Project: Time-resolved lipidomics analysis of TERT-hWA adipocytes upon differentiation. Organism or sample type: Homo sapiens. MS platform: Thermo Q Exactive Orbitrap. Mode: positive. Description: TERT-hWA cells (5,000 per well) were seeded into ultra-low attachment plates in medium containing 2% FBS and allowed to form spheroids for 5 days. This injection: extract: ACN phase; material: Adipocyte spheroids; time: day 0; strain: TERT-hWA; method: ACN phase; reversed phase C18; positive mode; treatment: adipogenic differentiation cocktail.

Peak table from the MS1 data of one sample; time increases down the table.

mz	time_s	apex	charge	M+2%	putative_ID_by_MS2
310.2223	44	7.1e5	-	-
352.8975	46	1.3e7	-	-
342.8687	46	1.2e7	-	-
410.8562	46	1.0e7	-	-
284.9102	46	8.8e6	-	-
420.8851	46	8.7e6	-	-
400.8275	46	8.6e6	-	-
362.9263	46	7.9e6	-	-
402.8245	46	7.6e6	-	-
261.1309	46	7.6e6	-	-
344.8657	46	7.5e6	-	-
274.8813	46	7.5e6	-	-
294.9390	46	7.4e6	-	-
334.8368	46	7.1e6	-	-
412.8532	46	6.5e6	-	-
478.8439	46	5.5e6	-	-
470.8121	46	5.3e6	-	-
276.8784	46	5.0e6	-	-
430.9140	46	4.9e6	-	-
488.8726	46	4.8e6	-	-
305.1571	46	4.1e6	-	-
354.8943	46	4.0e6	-	-
480.8409	46	3.5e6	-	-
546.8313	46	3.3e6	-	-
538.7995	46	3.0e6	-	-
286.9072	46	2.9e6	-	-
422.8818	46	2.7e6	-	-
556.8600	46	2.2e6	-	-
404.8214	46	2.1e6	-	-
498.9015	46	2.1e6	-	-
349.1832	46	1.9e6	-	-
393.2096	46	1.3e6	-	-
437.2361	46	9.0e5	-	-
388.2542	46	8.8e5	-	-
476.3070	46	7.6e5	-	-
481.2621	46	6.6e5	-	-
520.3333	46	4.5e5	-	-
292.2118	46	4.1e5	-	-
378.9005	46	3.3e5	-	-
569.3146	46	3.3e5	-	-
262.2012	46	2.5e5	-	-
608.3858	46	2.3e5	-	-
258.1103	46	1.6e5	-	-
363.1990	49	1.9e6	-	-
357.0879	49	1.4e6	-	-
319.1728	49	1.3e6	-	-
275.1466	49	1.3e6	-	-
300.2018	49	1.2e6	-	-
344.2279	49	1.0e6	-	-
289.1259	49	9.2e5	-	-
432.2807	49	6.4e5	-	-
256.1756	49	6.3e5	-	-
301.1411	49	6.1e5	1	85
525.2881	49	4.7e5	-	-
259.1153	49	4.7e5	-	-
283.1751	49	3.4e5	-	-
310.9129	49	3.2e5	-	-
335.1253	49	3.2e5	1	-
457.2774	49	2.8e5	-	-
267.1446	49	2.7e5	-	-
564.3595	49	2.4e5	-	-
275.1262	49	1.7e5	-	-
367.1325	52	3.5e6	1	-
273.1674	52	3.1e6	1	-
267.1569	52	1.9e6	-	-
421.2412	52	1.4e6	-	-
299.1491	52	1.3e6	1	-	C15H23O6+
284.2070	52	1.1e6	-	-	C12H30NO6+
251.1856	52	1.1e6	-	-	C12H27O5+
257.2226	52	1.1e6	-	-
416.2859	52	1.0e6	-	-	C18H42NO9+
285.1674	52	9.0e5	-	-
257.1361	52	7.6e5	-	-
331.2093	52	7.3e5	-	-
389.1144	52	7.1e5	1	-
358.2435	52	6.9e5	-	-
316.1755	52	5.6e5	-	-
283.1518	52	5.0e5	-	-
259.1517	52	4.2e5	-	-
322.1343	52	3.9e5	-	-
490.3227	52	3.5e5	-	-
346.1837	52	3.2e5	-	-
553.3198	52	3.0e5	-	-
328.2332	52	3.0e5	-	-
351.0996	52	2.8e5	-	-
251.1256	52	2.7e5	-	-
309.1674	52	2.7e5	-	-
344.2073	52	2.5e5	-	-
342.2488	52	2.5e5	-	-
386.2388	52	2.4e5	-	-
400.2543	52	2.4e5	-	-
283.1309	52	2.4e5	-	-
548.3648	52	2.3e5	-	-
460.3123	52	2.3e5	-	-
298.2226	52	2.2e5	-	-
534.3490	52	2.1e5	-	-
271.1518	52	1.9e5	-	-
430.2651	52	1.8e5	-	-
295.1522	52	1.6e5	-	-
299.1104	54	1.5e6	-	-
269.1362	54	1.3e6	-	-
255.1569	54	7.7e5	-	-
473.1472	54	6.1e5	-	-
268.2121	54	4.7e5	-	-
252.2172	54	4.1e5	-	-
315.1780	54	3.3e5	-	-
277.1285	54	3.1e5	-	-
384.2959	54	2.7e5	-	-
265.1412	54	2.6e5	-	-
293.1726	54	2.4e5	-	-
264.1807	54	1.8e5	-	-
281.1728	54	1.6e5	-	-
327.1781	54	1.6e5	-	-
261.1103	57	2.1e6	1	-
451.1651	57	1.4e6	-	-
468.1918	57	1.3e6	1	-	C24H32NNaO5P+
377.2301	57	2.1e5	-	-
299.2696	60	1.5e6	-	-	C17H35N2O2+
279.0936	60	6.4e5	1	-
379.2458	60	5.3e5	-	-	C20H36NaO5+
299.1831	60	2.8e5	-	-
251.1621	60	1.9e5	-	-
263.0817	63	2.2e6	-	-
327.0082	63	1.5e6	-	-
285.0637	63	1.2e6	-	-
372.0662	63	8.7e5	-	-
374.0631	63	8.5e5	-	-
277.1777	63	7.9e5	-	-
331.0022	63	4.5e5	-	-
284.0558	63	4.1e5	-	-
300.2536	63	3.3e5	-	-
272.1858	63	3.2e5	-	-
300.2170	63	1.6e5	-	-
460.2698	65	2.9e7	1	5	C26H38NO6+
437.1938	65	3.4e6	1	-
453.1680	65	3.1e6	-	-
329.0052	65	1.4e6	-	-
318.1913	65	1.2e6	-	-	C15H28NO6+
323.1466	65	5.2e5	-	-
375.3372	65	4.1e5	-	-	C24H43N2O+
346.2225	65	3.4e5	-	-
281.1385	65	2.3e5	-	-
301.1646	65	2.2e5	-	-
455.1663	65	2.1e5	-	-
516.3334	65	1.7e5	-	-
503.3103	65	1.7e5	-	-
294.2278	65	1.6e5	-	-
432.2386	68	1.7e7	1	4
415.2119	68	8.4e6	1	4
446.2541	68	5.8e5	1	-
271.1883	68	3.2e5	-	-
337.1047	68	3.1e5	-	-
488.3009	68	3.0e5	-	-
474.2848	68	2.9e5	-	-
266.2329	68	2.4e5	-	-
321.2426	73	5.5e5	1	-	C20H33O3+
384.3112	73	4.0e5	1	-
361.2350	73	3.7e5	1	-
338.2691	73	1.8e5	-	-
279.1956	73	1.7e5	-	-
432.2513	76	1.4e7	1	3
387.1934	76	6.1e6	1	-
409.1754	76	3.8e6	1	-
404.2200	76	3.8e6	1	-
425.1494	76	1.6e6	1	-
458.2476	76	5.7e5	-	-
290.2692	76	4.9e5	1	-
343.2957	76	4.3e5	1	-	C19H39N2O3+
418.2355	76	3.1e5	-	-
307.2480	76	3.0e5	-	-	C16H35O5+
324.2747	76	2.8e5	-	-	C16H38NO5+
450.2021	76	2.7e5	-	-
352.2848	76	2.7e5	1	-
329.2087	76	2.2e5	-	-	C19H30NaO3+
272.2586	79	6.2e5	1	-	C16H34NO2+
354.2852	81	7.0e6	-	-	C17H40NO6+
382.3166	81	7.1e5	-	-
372.1362	81	3.1e5	1	-
253.1800	81	1.7e5	-	-
304.3002	84	6.7e5	1	-	C21H38N [M]+
360.3111	84	2.7e5	-	-
332.2798	84	2.2e5	-	-
320.2071	90	2.8e6	1	-	C15H30NO6+
348.2383	90	2.3e6	1	-
325.1624	90	1.1e6	1	-
341.1365	90	6.4e5	-	-
506.1446	90	2.0e5	-	-
322.2379	92	2.1e6	-	-
294.2067	92	2.0e6	-	-	C17H28NO3+
388.2122	92	5.6e5	1	-
343.1543	92	2.3e5	-	-	C20H23O5+
360.1808	92	2.1e5	-	-
311.1832	95	2.8e5	-	-
267.1957	98	1.0e6	1	-	C16H27O3+
313.2850	98	8.4e5	-	-	C18H37N2O2+
312.2534	98	4.5e5	-	-
358.3427	98	1.8e5	-	-
358.2015	100	8.0e6	1	3	C21H28NO4+
313.1436	100	4.3e6	1	-
335.1255	100	1.8e6	1	-
351.0996	100	8.7e5	1	-
357.1473	100	2.5e5	1	-
489.3576	108	2.0e5	-	-
416.2680	108	1.9e5	-	-
485.3565	108	1.7e5	2	-
267.1722	111	3.7e6	1	-
312.2300	111	1.6e6	1	-
548.3470	111	3.3e5	-	-
504.3207	111	2.8e5	-	-
533.3841	111	2.6e5	-	-
463.3433	111	2.5e5	-	-
592.3732	111	2.4e5	-	-
460.2943	111	2.4e5	-	-
279.1593	114	1.0e7	1	2	C16H23O4+
324.2171	114	8.6e6	1	2	C18H30NO4+
301.1413	114	3.5e6	1	-
383.2043	114	5.7e5	1	-
317.1153	114	4.5e5	-	-
378.2490	114	3.5e5	-	-
361.2224	114	3.3e5	-	-
441.3302	114	3.1e5	2	-
406.2804	117	1.1e6	1	-
399.2511	117	1.0e6	1	-	C18H39O7P [M+H]+
444.3093	117	3.6e5	-	-
259.1907	117	3.5e5	-	-
304.2484	117	2.9e5	-	-
371.3270	117	2.9e5	-	-	C21H43N2O3+
419.3169	117	2.7e5	-	-
820.6000	117	2.1e5	-	-
300.2899	119	4.2e5	1	-
776.5736	119	3.6e5	1	-
273.1850	119	2.1e5	-	-
732.5474	122	5.4e5	1	-
688.5211	125	7.8e5	1	-
426.3218	125	1.8e5	-	-
644.4949	127	1.0e6	1	9	C32H70NO11+
414.1834	127	2.3e5	-	-
526.3958	127	2.3e5	-	-	C26H56NO9+
308.2797	130	3.7e5	1	-
482.3694	130	2.6e5	-	-	C24H52NO8+
332.3313	130	2.6e5	1	-
322.2953	130	2.6e5	1	-
722.5055	130	1.6e5	1	-
600.4687	133	1.4e6	1	6
678.4794	133	3.5e5	1	13
291.2532	133	2.2e5	1	-
556.4426	135	1.7e6	1	6
634.4531	135	5.7e5	1	-	C33H64NO10+
438.3431	135	2.8e5	-	-	C22H48NO7+
434.1702	135	2.7e5	-	-
389.1121	135	2.1e5	-	-
258.2794	135	2.0e5	1	-
512.4164	138	2.0e6	1	5	C26H58NO8+
376.2697	138	8.5e5	-	-
348.2383	138	8.4e5	-	-
353.1937	138	3.8e5	-	-
394.3168	138	3.0e5	-	-
264.2536	138	2.0e5	-	-	C14H34NO3+
369.1677	138	1.6e5	-	-
590.4269	141	8.4e5	1	8
468.3901	143	2.3e6	1	4
448.2910	143	1.2e6	1	-
546.4007	143	1.1e6	1	-	C29H56NO8+
403.2331	143	7.0e5	-	-
425.2150	143	5.6e5	-	-
485.3566	143	2.0e5	2	-
424.3637	148	2.3e6	1	3
502.3744	148	1.4e6	1	5
463.3432	148	2.0e5	2	-
380.3372	151	1.7e6	1	-
458.3481	151	1.6e6	1	-
373.2376	151	3.7e5	-	-
486.3794	151	2.3e5	1	-
441.3305	151	2.1e5	2	-
363.3106	151	2.0e5	-	-
326.3783	154	6.4e5	1	-
419.3168	154	2.4e5	-	-
820.5997	154	1.7e5	-	-
414.3218	156	1.3e6	1	-
336.3109	156	1.2e6	1	-
314.3419	156	1.1e6	1	-
364.3423	156	5.9e5	1	-
442.3532	156	3.7e5	1	-
776.5736	156	3.2e5	1	-	C38H82NO14+
319.2845	156	2.2e5	-	-
353.2666	156	1.8e5	-	-
482.3248	159	7.8e5	1	4
732.5475	159	5.1e5	1	-
398.3269	159	4.3e5	1	-
370.2954	162	7.1e5	1	-	C21H40NO4+
343.2035	162	6.7e5	1	-	C18H32O4P+
284.3314	162	6.4e5	1	-
388.2615	162	5.6e5	1	-
320.3162	162	3.9e5	1	-
688.5213	165	5.8e5	1	-
331.2243	165	1.6e5	-	-
644.4950	167	9.4e5	1	-
600.4688	173	1.1e6	1	7	Polidocanol, C30H62O10 [M+NH4]+
556.4427	175	1.6e6	1	-
408.3325	175	1.6e5	-	-
408.2302	178	4.6e5	-	-
512.4165	181	1.9e6	1	-	C26H58NO8+
402.3583	181	1.1e6	1	-
399.3585	183	1.6e5	-	-
468.3901	186	2.0e6	1	-	C24H54NO7+
364.3059	186	1.8e5	-	-
428.3740	188	2.2e5	1	-
424.3637	191	2.1e6	1	3
530.3488	191	3.2e5	-	-
376.1910	194	2.4e5	-	-
380.3372	196	2.0e6	1	-
508.1892	196	4.4e5	1	25
480.1578	196	3.8e5	1	-
363.3105	196	3.1e5	-	-
463.1313	196	2.5e5	-	-
496.3403	199	1.7e6	1	5	LPC 16:0, C24H50NO7P [M+H]+
529.3999	202	3.8e7	1	5	C32H53N2O4+
528.3939	202	2.3e6	-	-
551.3816	202	2.2e6	1	5
336.3108	202	1.6e6	1	-
364.3422	202	7.4e5	1	-
319.2844	202	5.8e5	1	-
619.3692	202	2.8e5	1	-
376.2695	204	2.1e6	1	-	C19H38NO6+
404.3008	204	1.6e6	1	-
522.3564	204	1.1e6	1	5	LPC 18:1, C26H52NO7P [M+H]+
350.3266	204	9.8e5	1	7	C19H44NO4+
381.2249	204	9.3e5	1	-
378.3580	204	4.3e5	1	-
397.1990	204	3.6e5	-	-
333.3000	204	2.2e5	1	-
487.3529	210	2.1e6	1	5
275.2583	210	7.6e5	1	-
320.3161	210	6.8e5	1	-
292.2848	210	6.6e5	1	-
297.2406	210	3.1e5	1	-
509.3347	210	1.6e5	-	-
359.2217	213	3.3e6	1	-	C22H31O4+
404.2799	213	1.1e6	1	-
315.2320	213	1.1e6	1	-
334.3317	213	5.7e5	1	-
306.3004	213	5.6e5	1	-
289.2739	213	4.8e5	1	-	C17H37O3+
311.2559	213	2.2e5	-	-
636.4239	213	2.0e5	1	-
420.3324	213	1.9e5	-	-
439.3828	213	1.7e5	-	-
654.3325	218	8.2e5	1	-
682.3637	218	8.2e5	1	-
394.3531	218	5.7e5	1	-	C21H48NO5+
535.3059	218	2.9e5	-	-
659.2875	218	1.7e5	-	-
517.2953	218	1.7e5	-	-
360.3110	221	6.0e5	1	-
315.2531	221	4.1e5	-	-	Dibutyl sebacate, C18H34O4 [M+H]+
332.2797	221	2.6e5	-	-
337.2350	221	2.3e5	-	-
342.3734	229	3.1e5	1	-
760.5790	229	1.6e5	-	-
716.5527	231	2.4e5	-	-
672.5264	237	3.3e5	-	-
312.3626	237	2.0e5	1	-
404.3012	239	3.6e7	1	3
432.3324	239	2.9e7	1	4
409.2563	239	1.5e7	1	3
425.2304	239	4.1e6	1	6
499.3424	239	3.5e6	1	7	C31H47O5+
544.4004	239	3.0e6	1	6
271.1905	239	2.9e6	1	-	C15H27O4+
481.3318	239	5.7e5	-	-	C31H45O4+
521.3244	239	5.3e5	1	-
418.3168	239	5.1e5	1	-
460.3635	239	1.9e5	-	-
446.3479	239	1.6e5	-	-
628.5000	242	4.9e5	1	-	C32H70NO10+
733.5188	242	2.1e5	2	-
711.5057	245	2.5e5	2	-
470.3248	245	2.5e5	-	-
367.2270	247	9.5e5	1	-	C24H31O3+
584.4738	247	5.9e5	1	-
374.2692	247	4.4e5	-	-
689.4927	247	3.7e5	2	-
402.3008	247	2.9e5	-	-
430.3896	253	8.9e5	1	-
540.4477	253	7.5e5	1	-
667.4795	253	4.2e5	2	-
645.4665	255	5.2e5	2	-
412.2849	255	4.7e5	-	-
496.4214	258	8.5e5	1	-	C26H58NO7+
623.4534	258	7.4e5	2	-
601.4403	261	9.2e5	2	-
546.3431	261	2.0e5	-	-
579.4271	264	1.1e6	2	-
554.1767	264	7.2e5	1	29
582.2079	264	3.0e5	1	-
452.3950	266	8.7e5	1	-
557.4140	269	1.0e6	2	-
622.4108	269	2.8e5	1	-
587.3736	269	2.5e5	-	-
256.2637	269	2.2e5	-	-
